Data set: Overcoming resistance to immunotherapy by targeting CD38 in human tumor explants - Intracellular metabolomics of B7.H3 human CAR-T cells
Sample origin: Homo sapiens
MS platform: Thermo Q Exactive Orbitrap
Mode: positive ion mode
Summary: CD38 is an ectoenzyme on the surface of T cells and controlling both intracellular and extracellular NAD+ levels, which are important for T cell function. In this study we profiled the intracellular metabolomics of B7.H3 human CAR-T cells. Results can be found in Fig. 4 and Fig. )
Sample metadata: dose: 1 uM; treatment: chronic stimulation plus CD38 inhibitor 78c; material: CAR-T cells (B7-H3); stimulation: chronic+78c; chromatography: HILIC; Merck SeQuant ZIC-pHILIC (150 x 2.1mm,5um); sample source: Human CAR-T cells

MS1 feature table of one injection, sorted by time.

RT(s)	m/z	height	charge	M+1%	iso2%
555	225.054	3.4e5	-	-	-
555	128.082	2.8e5	-	-	-
557	228.098	1.6e6	1	11	-
558	151.048	3.6e5	-	-	-
559	148.074	1.6e6	-	-	-
559	140.082	7.8e5	-	-	-
559	266.115	3.5e5	-	-	-
559	250.105	3.2e5	-	-	-
560	147.083	1.4e6	-	-	-
560	136.062	1.4e6	-	-	-
560	209.077	1.0e6	-	-	-
560	130.054	9.9e5	1	17	20
560	542.070	8.3e5	-	-	-
560	232.082	8.1e5	-	-	-
560	353.082	7.8e5	-	-	-
560	122.071	7.7e5	-	-	-
560	153.066	7.4e5	-	-	-
560	166.098	5.8e5	-	-	-
560	315.154	5.0e5	-	-	-
560	73.790	3.9e5	-	-	-
560	768.090	3.4e5	-	-	-
560	202.119	3.2e5	-	-	-
560	428.037	2.9e5	-	-	-
560	73.789	2.6e5	-	-	-
561	169.986	1.5e6	-	-	-
561	147.085	6.1e5	-	-	-
561	420.016	4.1e5	-	-	-
561	291.082	4.1e5	-	-	-
561	147.029	3.9e5	-	-	-
561	144.048	2.9e5	-	-	-
562	167.049	1.2e6	-	-	-
562	523.050	7.7e5	1	34	-
562	108.012	4.6e5	-	-	-
562	143.049	3.8e5	-	-	-
562	90.092	3.0e5	-	-	-
562	157.061	2.9e5	-	-	-
564	251.037	1.3e6	-	-	-
564	773.078	5.4e5	-	-	-
564	127.022	3.5e5	-	-	-
564	501.067	3.0e5	-	-	-
564	216.063	2.7e5	-	-	-
565	398.034	9.8e5	-	-	-
565	548.127	3.3e5	-	-	-
566	144.982	2.2e6	1	6	-
566	148.004	1.8e6	-	-	-
566	116.034	1.0e6	-	-	-
566	298.040	6.2e5	-	-	-
566	212.091	4.1e5	-	-	-
566	457.159	3.8e5	-	-	-
566	168.113	3.2e5	-	-	-
566	273.019	3.0e5	-	-	-
566	158.093	2.9e5	-	-	-
566	360.151	2.6e5	-	-	-
566	361.058	2.6e5	-	-	-
567	87.055	1.2e6	-	-	-
567	365.106	6.9e5	-	-	-
567	346.125	6.5e5	1	17	-
567	172.116	4.5e5	-	-	-
567	176.103	4.5e5	-	-	-
567	174.040	3.3e5	-	-	-
567	361.183	2.6e5	-	-	-
568	155.043	1.5e6	-	-	-
568	473.120	6.0e5	-	-	-
568	268.103	6.0e5	-	-	-
568	263.003	3.1e5	-	-	-
569	202.083	6.0e5	-	-	-
569	442.090	4.5e5	-	-	-
570	445.094	1.3e6	1	15	-
570	128.034	7.5e5	-	-	-
570	254.114	5.6e5	-	-	-
570	248.124	4.9e5	-	-	-
570	199.072	2.8e5	-	-	-
572	139.087	1.7e6	-	-	-
572	285.070	1.4e6	1	11	-
572	245.077	1.3e6	-	-	-
572	146.981	9.6e5	-	-	-
572	136.087	7.1e5	-	-	-
572	221.003	5.9e5	-	-	-
572	293.098	4.5e5	-	-	-
572	156.113	4.0e5	-	-	-
572	241.155	3.6e5	-	-	-
572	227.067	3.2e5	-	-	-
572	100.076	2.6e5	-	-	-
573	112.087	1.9e6	-	-	-
573	128.071	4.8e5	-	-	-
573	219.996	3.8e5	-	-	-
573	190.071	3.0e5	-	-	-
573	254.125	2.7e5	-	-	-
574	246.109	1.4e6	-	-	-
574	213.088	6.7e5	-	-	-
574	101.060	2.6e5	-	-	-
575	229.082	3.2e5	-	-	-
576	227.114	1.7e6	1	9	-
576	303.083	1.1e6	1	12	-
576	295.114	5.2e5	-	-	-
576	237.108	4.1e5	-	-	-
576	325.065	3.7e5	-	-	-
576	267.098	3.5e5	-	-	-
576	342.103	3.3e5	-	-	-
576	294.130	2.7e5	-	-	-
577	100.087	2.0e6	-	-	-
577	213.048	8.2e5	-	-	-
577	339.104	7.4e5	-	-	-
577	203.114	4.4e5	-	-	-
579	188.056	8.1e5	-	-	-
579	128.954	3.9e5	-	-	-
579	240.143	2.7e5	-	-	-
580	162.076	9.8e5	-	-	-
580	303.102	5.5e5	-	-	-
580	425.045	2.8e5	-	-	-
581	217.082	4.9e5	-	-	-
581	200.056	4.5e5	-	-	-
581	305.098	3.4e5	-	-	-
581	269.077	3.3e5	-	-	-
581	236.124	2.9e5	-	-	-
581	126.066	2.6e5	-	-	-
582	333.077	1.3e6	-	-	-
582	139.051	6.7e5	-	-	-
582	179.049	6.1e5	-	-	-
582	233.059	6.0e5	1	21	-
582	352.055	4.0e5	-	-	-
582	465.170	3.5e5	-	-	-
583	76.039	1.8e6	-	-	-
583	384.116	1.0e6	1	14	-
583	199.145	7.4e5	-	-	-
583	212.104	6.4e5	-	-	-
583	298.097	4.0e5	-	-	-
584	346.047	7.6e5	-	-	-
584	79.043	6.6e5	-	-	-
584	252.108	5.7e5	-	-	-
584	150.076	4.9e5	-	-	-
584	212.085	2.6e5	-	-	-
586	234.077	2.1e6	1	12	-
586	198.053	1.1e6	-	-	-
586	315.154	1.1e6	-	-	-
586	194.085	1.0e6	-	-	-
586	257.077	9.3e5	-	-	-
586	123.041	8.4e5	-	-	-
586	227.103	6.2e5	-	-	-
586	260.027	5.6e5	-	-	-
586	250.051	5.0e5	-	-	-
586	115.076	4.5e5	-	-	-
586	148.052	3.9e5	-	-	-
586	343.190	3.9e5	-	-	-
586	118.061	3.6e5	-	-	-
586	183.125	3.3e5	-	-	-
586	195.003	2.6e5	-	-	-
587	242.078	7.6e5	-	-	-
587	320.037	6.0e5	-	-	-
587	245.059	3.2e5	-	-	-
588	399.130	4.8e5	-	-	-
588	421.111	3.1e5	-	-	-
588	168.069	2.6e5	-	-	-
589	185.071	1.8e6	-	-	-
589	148.054	1.4e6	-	-	-
589	148.013	3.9e5	-	-	-
589	148.110	3.3e5	-	-	-
590	171.077	2.0e6	-	-	-
590	226.038	3.4e5	-	-	-
591	153.071	8.8e5	-	-	-
591	107.066	8.3e5	-	-	-
591	149.058	8.0e5	-	-	-
591	89.055	6.5e5	-	-	-
591	166.027	4.1e5	-	-	-
591	306.130	3.9e5	-	-	-
591	170.042	3.3e5	-	-	-
592	222.030	1.5e6	-	-	-
592	263.050	1.0e6	-	-	-
592	156.042	9.0e5	-	-	-
592	427.107	5.7e5	-	-	-
592	131.034	5.5e5	-	-	-
592	353.109	3.4e5	-	-	-
592	389.122	3.3e5	-	-	-
592	85.029	3.1e5	-	-	-
592	412.114	2.7e5	-	-	-
592	135.061	2.7e5	-	-	-
594	185.071	2.2e6	-	-	-
594	192.025	1.3e6	-	-	-
594	395.162	9.7e5	-	-	-
594	339.108	4.9e5	-	-	-
594	366.025	4.1e5	-	-	-
594	219.098	4.0e5	-	-	-
594	202.978	3.4e5	-	-	-
594	244.129	3.2e5	-	-	-
594	177.091	2.8e5	-	-	-
595	284.033	9.3e5	-	-	-
595	184.139	7.8e5	-	-	-
595	375.091	4.1e5	-	-	-
596	340.028	2.1e6	1	16	-
596	159.077	1.7e6	-	-	-
596	184.085	1.5e6	-	-	-
596	184.007	1.3e6	-	-	-
596	329.062	9.4e5	1	15	-
596	113.071	2.9e5	-	-	-
596	747.637	2.7e5	-	-	-
597	176.103	1.9e6	-	-	-
597	232.093	5.3e5	-	-	-
597	214.099	3.7e5	-	-	-
598	504.181	7.4e5	1	30	-
598	337.136	5.7e5	-	-	-
